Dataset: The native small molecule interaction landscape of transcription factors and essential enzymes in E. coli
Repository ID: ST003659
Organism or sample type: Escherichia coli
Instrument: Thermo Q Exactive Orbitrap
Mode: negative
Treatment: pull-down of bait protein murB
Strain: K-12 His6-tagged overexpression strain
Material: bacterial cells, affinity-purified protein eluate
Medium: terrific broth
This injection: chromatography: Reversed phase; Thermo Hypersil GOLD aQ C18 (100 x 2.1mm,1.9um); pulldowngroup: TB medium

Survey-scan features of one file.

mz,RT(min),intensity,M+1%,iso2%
158.992,3.34,1.7e4,-,-
169.069,3.34,1.6e4,-,-
196.024,3.34,1.6e4,-,-
1381.967,3.34,1.5e4,-,-
247.118,3.34,1.5e4,-,-
233.924,3.34,1.5e4,-,-
263.113,3.34,1.4e4,-,-
251.128,3.34,1.3e4,-,-
174.961,3.34,1.3e4,-,-
197.902,3.34,1.2e4,-,-
242.103,3.36,1.9e4,-,-
150.956,3.36,1.6e4,-,-
245.066,3.36,1.6e4,-,-
314.033,3.36,1.5e4,-,-
125.034,3.38,2.0e4,-,-
259.082,3.38,1.8e4,-,-
153.966,3.38,1.4e4,-,-
216.095,3.38,1.4e4,-,-
132.899,3.38,1.4e4,-,-
181.013,3.38,1.3e4,-,-
109.028,3.40,1.7e4,-,-
285.098,3.40,1.6e4,-,-
230.103,3.42,6.1e4,-,-
188.092,3.45,3.0e4,-,-
255.160,3.45,1.6e4,-,-
355.340,3.45,1.5e4,-,-
159.083,3.45,1.4e4,-,-
192.066,3.45,1.4e4,-,-
222.040,3.47,1.4e4,-,-
313.165,3.51,1.2e4,-,-
144.054,3.51,1.2e4,-,-
152.107,3.53,2.9e4,-,-
127.014,3.53,1.7e4,-,-
270.215,3.53,1.4e4,-,-
239.201,3.53,1.1e4,-,-
132.065,3.55,1.3e4,-,-
258.134,3.55,1.2e4,-,-
305.124,3.57,2.2e4,-,-
207.065,3.57,1.5e4,-,-
125.899,3.62,7.3e4,-,-
256.082,3.62,3.5e4,-,-
116.906,3.62,2.4e4,-,-
303.144,3.62,2.3e4,-,-
132.899,3.62,2.0e4,-,-
349.186,3.62,1.5e4,-,-
303.108,3.62,1.5e4,-,-
285.098,3.62,1.4e4,-,-
152.985,3.62,1.4e4,-,-
204.087,3.62,1.4e4,-,-
215.009,3.62,1.3e4,-,-
219.050,3.62,1.2e4,-,-
291.145,3.64,6.5e4,-,-
182.045,3.64,3.6e4,-,-
118.903,3.64,2.9e4,-,-
235.118,3.64,2.2e4,-,-
297.959,3.64,1.4e4,-,-
209.154,3.66,1.5e4,-,-
330.308,3.66,1.4e4,-,-
157.013,3.66,1.3e4,-,-
191.070,3.66,1.3e4,-,-
210.040,3.66,1.2e4,-,-
116.042,3.66,1.2e4,-,-
148.039,3.66,1.1e4,-,-
1381.969,3.68,1.5e4,-,-
161.063,3.68,1.3e4,-,-
134.023,3.68,1.1e4,-,-
328.049,3.70,1.9e4,-,-
293.124,3.72,3.6e4,-,-
277.165,3.72,1.9e4,-,-
317.124,3.72,1.7e4,-,-
180.988,3.72,1.6e4,-,-
167.034,3.74,6.6e4,-,-
307.139,3.74,2.3e4,-,-
319.139,3.74,1.9e4,-,-
245.139,3.74,1.7e4,-,-
118.941,3.74,1.7e4,-,-
174.961,3.74,1.6e4,-,-
226.071,3.74,1.6e4,-,-
162.981,3.74,1.5e4,-,-
197.902,3.74,1.4e4,-,-
211.060,3.74,1.3e4,-,-
239.067,3.77,2.3e4,-,-
226.994,3.79,3.2e4,-,-
275.150,3.79,2.2e4,-,-
194.081,3.79,1.5e4,-,-
261.098,3.79,1.4e4,-,-
186.084,3.79,1.3e4,-,-
330.880,3.79,1.3e4,-,-
195.029,3.81,1.4e4,-,-
158.089,3.83,2.3e4,-,-
116.938,3.83,2.0e4,-,-
335.171,3.85,1.3e5,18,-
347.171,3.85,4.3e4,-,-
334.150,3.85,3.2e4,-,-
171.011,3.85,2.1e4,-,-
210.040,3.85,1.8e4,-,-
116.024,3.85,1.3e4,-,-
209.118,3.89,1.7e4,-,-
223.097,3.89,1.5e4,-,-
281.160,3.91,1.4e4,-,-
250.144,3.91,1.4e4,-,-
233.190,3.91,1.4e4,-,-
456.803,3.91,1.3e4,-,-
151.042,3.94,2.2e4,-,-
188.100,3.94,1.5e4,-,-
351.166,3.96,3.5e4,-,-
245.066,3.96,1.7e4,-,-
181.013,3.96,1.5e4,-,-
325.165,3.98,3.2e4,-,-
190.980,3.98,1.5e4,-,-
331.139,4.00,2.2e4,-,-
202.108,4.02,3.7e4,-,-
287.150,4.02,2.1e4,-,-
174.949,4.02,1.8e4,-,-
152.985,4.02,1.5e4,-,-
312.914,4.02,1.5e4,-,-
269.175,4.02,1.5e4,-,-
144.044,4.04,1.6e4,-,-
212.092,4.04,1.6e4,-,-
250.072,4.04,1.5e4,-,-
355.340,4.04,1.3e4,-,-
210.113,4.06,3.9e4,-,-
166.123,4.06,3.2e4,-,-
143.914,4.06,1.8e4,-,-
176.894,4.06,1.5e4,-,-
233.924,4.09,2.1e4,-,-
109.039,4.09,1.8e4,-,-
127.002,4.09,1.6e4,-,-
116.893,4.09,1.2e4,-,-
214.832,4.11,4.0e4,-,-
349.186,4.11,3.4e4,-,-
214.144,4.11,3.3e4,-,-
345.155,4.11,1.9e4,-,-
150.063,4.11,1.8e4,-,-
207.102,4.11,1.6e4,-,-
285.098,4.11,1.4e4,-,-
309.170,4.13,5.6e4,-,-
409.207,4.13,2.2e4,-,-
171.847,4.13,1.7e4,-,-
261.098,4.13,1.4e4,-,-
136.961,4.17,1.4e4,-,-
405.212,4.19,2.4e4,-,-
132.899,4.19,1.7e4,-,-
125.899,4.21,8.5e4,-,-
115.919,4.21,1.7e4,-,-
158.992,4.21,1.6e4,-,-
393.213,4.23,6.7e4,-,-
311.186,4.23,5.7e4,-,-
212.834,4.23,3.6e4,-,-
299.113,4.23,2.1e4,-,-
197.902,4.23,1.8e4,-,-
201.039,4.23,1.7e4,-,-
286.002,4.23,1.6e4,-,-
211.170,4.23,1.5e4,-,-
174.961,4.23,1.5e4,-,-
204.087,4.23,1.4e4,-,-
215.009,4.23,1.4e4,-,-
242.139,4.26,1.5e4,-,-
242.103,4.26,1.5e4,-,-
186.084,4.26,1.2e4,-,-
194.045,4.30,8.3e4,-,-
170.035,4.34,1.8e4,-,-
190.980,4.34,1.6e4,-,-
271.155,4.34,1.4e4,-,-
209.154,4.34,1.1e4,-,-
127.014,4.36,1.7e4,-,-
194.988,4.38,2.2e4,-,-
216.829,4.38,1.6e4,-,-
169.016,4.40,2.4e4,-,-
167.107,4.40,1.4e4,-,-
247.072,4.43,2.1e4,-,-
193.050,4.43,1.5e4,-,-
198.113,4.45,1.0e5,-,-
154.122,4.45,2.2e4,-,-
293.175,4.45,1.7e4,-,-
134.046,4.47,3.6e4,-,-
207.102,4.47,2.0e4,-,-
270.215,4.47,1.5e4,-,-
168.022,4.47,1.1e4,-,-
267.123,4.49,4.7e4,-,-
121.031,4.49,4.5e4,-,-
235.072,4.49,3.2e4,-,-
250.144,4.49,1.6e4,-,-
107.016,4.49,1.5e4,-,-
233.190,4.49,1.5e4,-,-
130.991,4.49,1.4e4,-,-
325.293,4.51,2.3e4,-,-
118.941,4.51,1.6e4,-,-
162.981,4.51,1.3e4,-,-
359.171,4.53,1.9e4,-,-
204.087,4.53,1.3e4,-,-
149.079,4.53,1.3e4,-,-
146.986,4.55,6.4e4,-,-
210.983,4.55,2.9e4,-,-
221.066,4.55,1.7e4,-,-
242.103,4.55,1.5e4,-,-
301.165,4.57,2.7e4,-,-
137.096,4.57,1.6e4,-,-
355.340,4.57,1.5e4,-,-
116.042,4.57,1.5e4,-,-
